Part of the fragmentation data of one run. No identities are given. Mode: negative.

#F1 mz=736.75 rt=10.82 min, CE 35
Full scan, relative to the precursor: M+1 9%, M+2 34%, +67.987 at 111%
mass/charge | Intensity
--- | ---
652.429 | 999
584.326 | 341
568.467 | 277
500.704 | 236
668.963 | 181
332.958 | 128
416.886 | 112
484.869 | 87
574.955 | 86
483.881 | 80
601.277 | 72
677.054 | 62
616.956 | 59
562.757 | 58
650.305 | 39
615.207 | 37
432.071 | 36
691.121 | 27

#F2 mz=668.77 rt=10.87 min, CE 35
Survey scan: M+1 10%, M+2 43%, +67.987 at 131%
mass/charge | Intensity
--- | ---
600.990 | 999
532.839 | 614
584.653 | 575
531.878 | 487
416.470 | 380
582.115 | 248
583.710 | 244
576.959 | 221
501.126 | 212
500.483 | 193
596.802 | 172
446.723 | 160
432.668 | 157
333.129 | 136
553.870 | 132
249.120 | 114
348.756 | 109
479.030 | 106
294.997 | 79
277.014 | 70
608.790 | 65
445.062 | 61

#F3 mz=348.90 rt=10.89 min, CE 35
mass/charge | Intensity
--- | ---
264.889 | 999
180.857 | 84
280.215 | 55
113.031 | 52
281.140 | 51

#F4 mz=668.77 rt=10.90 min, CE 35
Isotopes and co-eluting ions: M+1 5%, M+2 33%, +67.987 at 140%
mass/charge | Intensity
--- | ---
500.498 | 999
584.095 | 657
421.202 | 419
626.251 | 367
621.911 | 317
583.381 | 291
622.890 | 269
562.699 | 131
364.691 | 131
600.815 | 124
416.773 | 98
584.704 | 92
582.651 | 83
516.972 | 48

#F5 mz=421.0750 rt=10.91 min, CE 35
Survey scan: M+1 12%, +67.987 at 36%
mass/charge | Intensity
--- | ---
361.115 | 999
259.077 | 346
343.110 | 213
403.238 | 98
241.109 | 74

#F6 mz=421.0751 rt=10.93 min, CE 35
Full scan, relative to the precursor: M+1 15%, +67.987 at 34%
mass/charge | Intensity
--- | ---
361.128 | 999
259.018 | 272
343.095 | 197
403.196 | 127
241.094 | 85

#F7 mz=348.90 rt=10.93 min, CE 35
mass/charge | Intensity
--- | ---
264.882 | 999
280.021 | 139
180.885 | 71
277.053 | 58
113.155 | 42
302.356 | 22

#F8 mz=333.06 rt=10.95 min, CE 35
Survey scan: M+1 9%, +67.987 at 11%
mass/charge | Intensity
--- | ---
241.077 | 999
152.927 | 960
248.887 | 129
315.174 | 78
170.985 | 40

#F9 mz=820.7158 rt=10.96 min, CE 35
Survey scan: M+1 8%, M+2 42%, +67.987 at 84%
mass/charge | Intensity
--- | ---
736.782 | 999
774.547 | 462
652.560 | 438
736.174 | 276
568.640 | 193
668.512 | 142
584.644 | 130
690.873 | 98
484.752 | 84
500.538 | 67
752.937 | 43
654.572 | 39
594.755 | 32
416.650 | 26
752.327 | 24
683.190 | 22

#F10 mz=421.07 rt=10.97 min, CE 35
mass/charge | Intensity
--- | ---
361.137 | 999
259.112 | 253
343.125 | 181
403.187 | 103
241.116 | 89

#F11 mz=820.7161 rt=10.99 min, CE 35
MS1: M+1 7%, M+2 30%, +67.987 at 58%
mass/charge | Intensity
--- | ---
736.716 | 999
652.545 | 466
774.825 | 426
736.106 | 242
774.046 | 157
568.608 | 156
690.622 | 144
584.625 | 143
752.633 | 91
500.686 | 82
668.356 | 77
668.984 | 39
484.546 | 38
516.435 | 29
640.616 | 21
416.699 | 21
600.544 | 20

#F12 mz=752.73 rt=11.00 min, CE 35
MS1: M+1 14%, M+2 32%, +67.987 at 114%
mass/charge | Intensity
--- | ---
668.849 | 999
706.568 | 372
584.810 | 303
668.226 | 255
584.093 | 71
622.865 | 67
500.669 | 57
684.649 | 51
516.763 | 49
600.528 | 46
572.934 | 34

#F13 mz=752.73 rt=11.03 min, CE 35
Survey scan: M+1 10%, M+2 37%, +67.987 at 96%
mass/charge | Intensity
--- | ---
668.773 | 999
706.598 | 409
584.739 | 374
668.165 | 230
500.575 | 103
600.753 | 82
516.616 | 77
572.817 | 74
622.735 | 67
684.581 | 41

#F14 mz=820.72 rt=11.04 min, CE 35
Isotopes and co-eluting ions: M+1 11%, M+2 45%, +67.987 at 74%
mass/charge | Intensity
--- | ---
736.635 | 999
652.701 | 453
774.546 | 371
568.687 | 115
584.152 | 88
500.507 | 85
752.551 | 65
690.817 | 64
484.731 | 39
668.823 | 39
516.205 | 35
690.088 | 27

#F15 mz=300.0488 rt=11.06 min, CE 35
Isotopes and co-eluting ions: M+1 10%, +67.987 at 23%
mass/charge | Intensity
--- | ---
198.990 | 999
282.099 | 903
264.013 | 733
184.019 | 432
180.999 | 237
165.979 | 215
154.065 | 112
252.178 | 39
202.846 | 34
258.121 | 27
142.131 | 24

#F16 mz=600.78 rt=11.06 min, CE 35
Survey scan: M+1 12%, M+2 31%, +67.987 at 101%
mass/charge | Intensity
--- | ---
516.801 | 999
378.976 | 129
448.952 | 114
515.349 | 100
433.000 | 94
531.667 | 94
555.090 | 85
300.112 | 71
554.162 | 70
540.959 | 59
438.881 | 55
494.558 | 51
396.866 | 50
514.138 | 42
445.028 | 38
528.761 | 36
432.049 | 36
475.080 | 35
479.949 | 31
349.002 | 30
582.079 | 20

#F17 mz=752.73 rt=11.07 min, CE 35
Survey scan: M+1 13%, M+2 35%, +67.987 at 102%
mass/charge | Intensity
--- | ---
668.846 | 999
584.649 | 348
668.214 | 256
706.801 | 242
632.257 | 169
600.361 | 103
500.612 | 83
706.154 | 74
684.819 | 64
516.547 | 53
622.870 | 46
601.003 | 37
432.746 | 35
530.242 | 26
684.034 | 26
416.326 | 23
633.098 | 23
667.066 | 22

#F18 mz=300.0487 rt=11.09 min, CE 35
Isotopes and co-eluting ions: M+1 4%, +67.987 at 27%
mass/charge | Intensity
--- | ---
96.911 | 999
199.023 | 364
264.106 | 327
282.116 | 298
184.038 | 209
165.970 | 90
180.972 | 84
154.074 | 52
141.983 | 39
252.141 | 22

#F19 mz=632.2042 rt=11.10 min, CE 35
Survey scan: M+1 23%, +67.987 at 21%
mass/charge | Intensity
--- | ---
290.185 | 999
572.369 | 697
470.252 | 318
548.007 | 243
410.887 | 121
554.319 | 74
512.010 | 36
410.226 | 36
563.895 | 24

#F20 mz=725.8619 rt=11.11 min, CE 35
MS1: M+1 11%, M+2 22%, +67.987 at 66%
mass/charge | Intensity
--- | ---
641.488 | 999
642.323 | 639
679.886 | 186
670.176 | 151
643.085 | 130
502.903 | 118
557.640 | 107
504.990 | 107
708.583 | 97
639.766 | 95
522.787 | 92
703.115 | 62
546.088 | 61
503.884 | 56
620.891 | 54
605.766 | 47
658.360 | 42
612.391 | 40
649.128 | 34
698.798 | 28
616.741 | 27
628.961 | 26

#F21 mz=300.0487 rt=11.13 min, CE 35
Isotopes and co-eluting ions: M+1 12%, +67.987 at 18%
mass/charge | Intensity
--- | ---
264.128 | 999
282.135 | 822
199.014 | 805
183.990 | 539
181.012 | 166
166.109 | 136
154.082 | 99
141.941 | 90
252.117 | 49
258.060 | 36
139.008 | 33
112.112 | 27
240.108 | 25

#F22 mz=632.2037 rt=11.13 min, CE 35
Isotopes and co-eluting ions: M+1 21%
mass/charge | Intensity
--- | ---
290.109 | 999
572.265 | 401
470.324 | 158
410.705 | 140
547.950 | 116
554.227 | 48
585.979 | 23
535.961 | 21
272.160 | 21

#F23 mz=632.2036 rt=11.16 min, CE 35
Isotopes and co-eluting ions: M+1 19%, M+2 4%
mass/charge | Intensity
--- | ---
290.221 | 999
572.268 | 242
470.281 | 103
547.872 | 64
411.015 | 52
408.276 | 33
554.272 | 28
410.277 | 24
614.221 | 21
494.252 | 20

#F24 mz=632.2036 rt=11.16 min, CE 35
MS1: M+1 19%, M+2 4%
mass/charge | Intensity
--- | ---
290.112 | 999
572.313 | 250
470.255 | 121
291.174 | 63
573.365 | 56
614.763 | 37
554.087 | 27
586.824 | 26
548.848 | 22

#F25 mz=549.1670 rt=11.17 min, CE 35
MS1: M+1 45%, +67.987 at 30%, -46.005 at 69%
mass/charge | Intensity
--- | ---
530.860 | 999
464.846 | 480
502.926 | 157
525.655 | 79
503.772 | 65
395.149 | 58
457.003 | 49
466.087 | 46
510.956 | 40
513.233 | 39
488.340 | 34
462.911 | 29
491.065 | 29
480.939 | 25
466.835 | 23
450.809 | 22
508.908 | 20

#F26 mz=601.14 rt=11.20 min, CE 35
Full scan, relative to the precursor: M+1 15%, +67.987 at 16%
mass/charge | Intensity
--- | ---
583.000 | 999
341.027 | 577
516.810 | 437
424.839 | 392
300.126 | 351
503.212 | 330
541.249 | 198
178.915 | 175
383.213 | 136
554.761 | 122
221.116 | 122
439.037 | 103
380.092 | 90
509.063 | 76
514.756 | 55
443.279 | 47
251.002 | 47
348.713 | 46
280.864 | 46
523.065 | 42
432.884 | 40
292.884 | 37

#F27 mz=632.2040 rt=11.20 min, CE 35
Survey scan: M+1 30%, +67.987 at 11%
mass/charge | Intensity
--- | ---
290.111 | 999
572.343 | 167
470.245 | 90
291.107 | 62
614.787 | 56
408.260 | 44
586.779 | 38
548.889 | 25

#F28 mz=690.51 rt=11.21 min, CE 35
mass/charge | Intensity
--- | ---
606.733 | 999
672.797 | 608
468.766 | 327
643.909 | 169
654.710 | 153
604.681 | 146
605.814 | 121
630.694 | 68
469.820 | 63
634.875 | 52
487.265 | 42
520.840 | 33
522.969 | 28
623.053 | 23
514.787 | 22

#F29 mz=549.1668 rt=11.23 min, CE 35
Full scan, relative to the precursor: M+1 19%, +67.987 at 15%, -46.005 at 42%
mass/charge | Intensity
--- | ---
530.789 | 999
464.823 | 380
462.681 | 102
512.766 | 99
412.944 | 57
429.005 | 54
509.263 | 43
502.830 | 39
465.787 | 22
439.045 | 21

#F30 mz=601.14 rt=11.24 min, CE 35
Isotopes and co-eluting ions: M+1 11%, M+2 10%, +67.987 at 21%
mass/charge | Intensity
--- | ---
516.564 | 999
582.975 | 466
554.719 | 347
340.992 | 344
432.438 | 247
424.923 | 233
503.127 | 221
178.963 | 221
448.468 | 117
439.139 | 115
221.152 | 76
300.093 | 76
541.358 | 51
494.795 | 47
280.959 | 43
323.142 | 43
564.861 | 35
250.856 | 35
508.865 | 35
383.471 | 34
443.142 | 33
304.912 | 26

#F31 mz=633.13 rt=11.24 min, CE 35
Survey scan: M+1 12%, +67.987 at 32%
mass/charge | Intensity
--- | ---
290.175 | 999
586.900 | 440
572.387 | 125
291.188 | 89
548.682 | 75
573.195 | 28
614.485 | 27
494.156 | 21
470.438 | 20

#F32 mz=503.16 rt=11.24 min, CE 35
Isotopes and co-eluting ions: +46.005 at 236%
mass/charge | Intensity
--- | ---
418.859 | 999
323.184 | 648
484.889 | 639
341.008 | 236
434.899 | 107
179.032 | 95
220.960 | 93
416.899 | 64
425.009 | 59
456.986 | 59
420.025 | 59
161.039 | 55
245.138 | 51
442.902 | 28
283.151 | 27
400.993 | 26
485.694 | 26

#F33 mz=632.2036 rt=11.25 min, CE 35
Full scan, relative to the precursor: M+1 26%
mass/charge | Intensity
--- | ---
290.122 | 999
291.247 | 179
572.270 | 136
548.804 | 56
614.703 | 51
470.284 | 47
586.553 | 36
573.172 | 32
408.242 | 21

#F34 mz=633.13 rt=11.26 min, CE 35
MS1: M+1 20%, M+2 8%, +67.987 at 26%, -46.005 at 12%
mass/charge | Intensity
--- | ---
290.097 | 999
572.293 | 173
548.734 | 67
470.313 | 60
291.199 | 41
408.319 | 30
614.874 | 24
573.370 | 23

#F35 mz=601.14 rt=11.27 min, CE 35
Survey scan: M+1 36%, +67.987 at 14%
mass/charge | Intensity
--- | ---
516.561 | 999
583.032 | 371
432.690 | 330
341.127 | 294
554.735 | 279
503.348 | 215
424.973 | 201
178.971 | 108
348.864 | 90
514.737 | 82
439.096 | 76
448.408 | 72
564.835 | 67
541.175 | 57
364.662 | 54
220.982 | 51
582.383 | 50
526.860 | 46
443.065 | 45
430.885 | 35
323.153 | 34
379.006 | 29

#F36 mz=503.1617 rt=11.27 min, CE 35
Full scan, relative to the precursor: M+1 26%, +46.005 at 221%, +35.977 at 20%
mass/charge | Intensity
--- | ---
340.998 | 999
418.678 | 847
425.075 | 817
484.871 | 776
323.106 | 518
456.802 | 507
178.969 | 497
160.872 | 463
443.112 | 370
221.035 | 222
350.849 | 156
245.198 | 104
383.459 | 48
467.053 | 47
263.171 | 38
435.969 | 37
310.817 | 32
416.884 | 28
396.952 | 28
466.178 | 26

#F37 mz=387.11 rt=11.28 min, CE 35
mass/charge | Intensity
--- | ---
340.967 | 999
302.867 | 722
160.967 | 543
178.994 | 132
128.962 | 61
368.749 | 51
280.972 | 31
322.983 | 26
262.879 | 22

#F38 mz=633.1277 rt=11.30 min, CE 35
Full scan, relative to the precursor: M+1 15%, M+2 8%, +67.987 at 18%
mass/charge | Intensity
--- | ---
290.164 | 999
572.361 | 192
470.363 | 82
291.248 | 49
548.608 | 48
554.331 | 31
408.244 | 29
464.677 | 25
614.412 | 23
588.629 | 21
229.832 | 20

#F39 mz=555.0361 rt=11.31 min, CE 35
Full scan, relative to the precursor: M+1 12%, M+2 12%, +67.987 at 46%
mass/charge | Intensity
--- | ---
470.847 | 999
478.539 | 360
510.493 | 298
509.021 | 156
536.864 | 146
460.088 | 99
470.156 | 98
535.920 | 83
375.057 | 68
425.077 | 62
184.007 | 48
516.666 | 43
508.150 | 43
386.948 | 32
392.409 | 27

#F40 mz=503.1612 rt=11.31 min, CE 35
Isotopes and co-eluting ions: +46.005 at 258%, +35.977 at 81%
mass/charge | Intensity
--- | ---
418.775 | 999
340.888 | 917
323.090 | 798
221.018 | 399
178.895 | 325
425.069 | 267
161.133 | 231
456.699 | 175
484.664 | 166
143.086 | 149
455.039 | 104
244.887 | 102
416.791 | 72
443.240 | 45
381.855 | 45
383.275 | 30

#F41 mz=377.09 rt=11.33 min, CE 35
mass/charge | Intensity
--- | ---
161.051 | 999
178.983 | 503
341.208 | 136
143.018 | 95
281.059 | 54
263.035 | 32
221.100 | 32
113.008 | 23
323.026 | 22

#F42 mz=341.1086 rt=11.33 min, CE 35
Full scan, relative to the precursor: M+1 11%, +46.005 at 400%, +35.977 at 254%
mass/charge | Intensity
--- | ---
160.968 | 999
179.156 | 630
113.053 | 375
221.171 | 349
142.888 | 243
214.265 | 213
267.164 | 175
251.269 | 154
242.039 | 151
281.155 | 118
208.755 | 111
268.051 | 111
130.875 | 110

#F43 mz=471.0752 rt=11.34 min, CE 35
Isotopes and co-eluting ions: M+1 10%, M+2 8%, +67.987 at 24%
mass/charge | Intensity
--- | ---
424.836 | 999
454.105 | 202
321.055 | 176
364.996 | 169
387.063 | 125
305.272 | 96
347.061 | 89
263.009 | 82

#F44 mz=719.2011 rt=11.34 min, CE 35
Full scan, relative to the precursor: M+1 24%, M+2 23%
mass/charge | Intensity
--- | ---
377.234 | 999
214.229 | 169
214.994 | 151
672.952 | 130
556.675 | 74
633.286 | 51
583.183 | 47
670.649 | 46
539.274 | 42
301.038 | 35
374.934 | 32
407.190 | 32
504.441 | 31

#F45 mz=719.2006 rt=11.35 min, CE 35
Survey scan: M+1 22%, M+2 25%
mass/charge | Intensity
--- | ---
583.322 | 999
214.173 | 376

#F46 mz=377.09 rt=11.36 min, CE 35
mass/charge | Intensity
--- | ---
161.029 | 999
178.905 | 435
340.997 | 91
142.873 | 53
262.975 | 44
262.307 | 26
323.114 | 24
281.116 | 24

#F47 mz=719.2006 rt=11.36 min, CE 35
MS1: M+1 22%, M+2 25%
mass/charge | Intensity
--- | ---
378.989 | 999
377.299 | 120
601.013 | 102
540.929 | 92
360.811 | 68
675.642 | 63
214.054 | 43

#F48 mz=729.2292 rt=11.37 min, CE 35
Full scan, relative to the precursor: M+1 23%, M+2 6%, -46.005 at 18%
mass/charge | Intensity
--- | ---
611.751 | 999
386.203 | 617
571.292 | 302

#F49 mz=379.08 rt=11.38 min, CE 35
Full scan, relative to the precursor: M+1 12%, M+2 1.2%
mass/charge | Intensity
--- | ---
160.969 | 999
178.921 | 498
161.970 | 188
262.708 | 80
179.993 | 60
341.055 | 45
143.025 | 40
163.026 | 38
342.121 | 21

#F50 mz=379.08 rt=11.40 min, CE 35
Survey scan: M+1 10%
mass/charge | Intensity
--- | ---
161.012 | 999
178.917 | 415
162.042 | 163
341.133 | 75
179.949 | 64
262.766 | 56
142.825 | 52
280.804 | 25
342.162 | 21
112.973 | 20

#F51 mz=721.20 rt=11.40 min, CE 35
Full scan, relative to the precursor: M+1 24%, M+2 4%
mass/charge | Intensity
--- | ---
379.213 | 999
214.954 | 271
341.143 | 142
558.690 | 95

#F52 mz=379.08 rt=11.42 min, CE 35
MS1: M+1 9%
mass/charge | Intensity
--- | ---
161.016 | 999
178.989 | 388
162.011 | 163
180.028 | 66
143.003 | 60
163.081 | 45
341.046 | 37
262.737 | 34
341.977 | 31
322.922 | 28
112.913 | 27
281.023 | 26
221.075 | 24
181.060 | 20

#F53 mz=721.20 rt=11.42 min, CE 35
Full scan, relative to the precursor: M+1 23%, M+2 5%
mass/charge | Intensity
--- | ---
379.203 | 999
378.272 | 773
377.121 | 756
685.049 | 20

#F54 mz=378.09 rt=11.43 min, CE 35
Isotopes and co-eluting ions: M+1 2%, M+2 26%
mass/charge | Intensity
--- | ---
161.004 | 999
178.918 | 419
341.011 | 111
262.722 | 79
142.919 | 51
280.930 | 39
161.944 | 28

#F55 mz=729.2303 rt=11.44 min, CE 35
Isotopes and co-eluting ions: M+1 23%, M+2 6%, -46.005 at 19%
mass/charge | Intensity
--- | ---
528.025 | 999
496.873 | 596

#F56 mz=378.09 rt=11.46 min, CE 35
mass/charge | Intensity
--- | ---
160.937 | 999
178.965 | 388
162.050 | 89
262.808 | 89
340.984 | 81
143.025 | 50
180.051 | 39
280.956 | 26

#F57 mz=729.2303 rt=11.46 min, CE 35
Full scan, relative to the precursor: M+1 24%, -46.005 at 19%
mass/charge | Intensity
--- | ---
614.020 | 999
247.283 | 566

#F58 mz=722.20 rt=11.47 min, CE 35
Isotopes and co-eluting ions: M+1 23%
mass/charge | Intensity
--- | ---
379.458 | 999
539.264 | 928
604.460 | 616
380.207 | 172
684.338 | 144
420.497 | 107

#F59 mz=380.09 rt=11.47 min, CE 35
mass/charge | Intensity
--- | ---
161.014 | 999
178.951 | 342
162.044 | 296
179.935 | 111
341.021 | 83
262.812 | 75
142.955 | 69
341.995 | 54
163.061 | 41
263.796 | 38

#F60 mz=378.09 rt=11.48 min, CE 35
mass/charge | Intensity
--- | ---
160.955 | 999
178.969 | 325
340.977 | 101
262.980 | 69
143.011 | 61
162.116 | 43
280.922 | 33

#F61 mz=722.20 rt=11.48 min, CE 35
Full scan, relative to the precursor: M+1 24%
mass/charge | Intensity
--- | ---
380.142 | 999
683.015 | 749
537.454 | 446
379.330 | 423
539.151 | 314

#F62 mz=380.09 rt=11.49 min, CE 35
mass/charge | Intensity
--- | ---
160.973 | 999
178.964 | 439
161.948 | 253
179.911 | 99
341.026 | 93
262.713 | 73
143.026 | 53
162.956 | 44
280.879 | 37
263.865 | 27

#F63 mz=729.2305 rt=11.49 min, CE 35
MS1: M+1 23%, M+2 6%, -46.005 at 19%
mass/charge | Intensity
--- | ---
548.049 | 999
694.182 | 705

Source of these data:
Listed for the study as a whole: food metagenome, blank sample
Instrument: LTQ-FT (Thermo Fisher Scientific)
Run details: organism: food metagenome; food: Yogurt
Title: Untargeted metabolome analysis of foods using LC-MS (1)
